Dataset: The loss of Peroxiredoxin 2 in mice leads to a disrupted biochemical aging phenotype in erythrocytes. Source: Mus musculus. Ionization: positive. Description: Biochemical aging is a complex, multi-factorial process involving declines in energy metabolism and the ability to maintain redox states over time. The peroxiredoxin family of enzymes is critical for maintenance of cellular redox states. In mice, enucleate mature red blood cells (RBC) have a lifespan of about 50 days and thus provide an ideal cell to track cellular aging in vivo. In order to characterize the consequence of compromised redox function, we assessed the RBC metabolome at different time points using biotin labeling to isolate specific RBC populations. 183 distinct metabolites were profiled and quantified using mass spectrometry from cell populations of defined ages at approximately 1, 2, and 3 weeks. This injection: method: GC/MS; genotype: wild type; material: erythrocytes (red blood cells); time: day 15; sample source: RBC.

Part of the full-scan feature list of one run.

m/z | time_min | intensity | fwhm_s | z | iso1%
71.0 | 17.65 | 6.9e4 | 2 | - | -
339.1 | 17.65 | 6.1e4 | 4 | - | -
146.5 | 17.65 | 1.1e5 | 2 | - | -
131.1 | 17.65 | 7.0e4 | 3 | - | -
205.1 | 17.67 | 1.6e5 | 3 | - | -
340.3 | 17.67 | 8.9e4 | 3 | - | -
204.4 | 17.67 | 1.0e5 | 2 | - | -
95.3 | 17.67 | 9.9e4 | 3 | - | -
415.0 | 17.67 | 8.4e4 | 2 | - | -
266.3 | 17.67 | 7.0e4 | 2 | - | -
117.0 | 17.67 | 6.5e4 | 4 | - | -
220.7 | 17.68 | 9.1e4 | 3 | - | -
367.3 | 17.68 | 6.1e4 | 2 | - | -
269.2 | 17.68 | 6.5e4 | 2 | - | -
253.1 | 17.69 | 6.7e4 | 3 | - | -
264.8 | 17.69 | 6.0e4 | 3 | - | -
251.0 | 17.70 | 9.9e4 | 3 | - | -
131.5 | 17.70 | 6.3e4 | 2 | - | -
280.3 | 17.71 | 1.8e5 | 1 | - | -
194.2 | 17.71 | 6.2e4 | 2 | - | -
97.2 | 17.71 | 6.1e4 | 3 | - | -
401.1 | 17.71 | 8.4e4 | 3 | - | -
415.2 | 17.72 | 7.3e4 | 2 | - | -
190.4 | 17.72 | 7.3e4 | 2 | - | -
328.0 | 17.72 | 6.6e4 | 5 | - | -
295.1 | 17.73 | 7.6e4 | 5 | - | -
96.9 | 17.73 | 9.2e4 | 3 | - | -
87.3 | 17.74 | 6.4e4 | 1 | - | -
311.1 | 17.74 | 6.4e4 | 3 | - | -
78.0 | 17.74 | 6.2e4 | 1 | - | -
146.6 | 17.75 | 2.9e5 | 3 | - | -
163.0 | 17.75 | 7.0e4 | 1 | - | -
204.7 | 17.75 | 8.5e4 | 3 | - | -
132.3 | 17.75 | 6.8e4 | 4 | - | -
399.2 | 17.75 | 6.7e4 | 1 | 1 | 36
193.1 | 17.76 | 2.3e5 | 10 | - | -
95.8 | 17.76 | 1.7e5 | 2 | - | -
72.0 | 17.76 | 9.8e4 | 3 | - | -
265.1 | 17.77 | 1.3e5 | 5 | - | -
95.4 | 17.77 | 9.3e4 | 3 | - | -
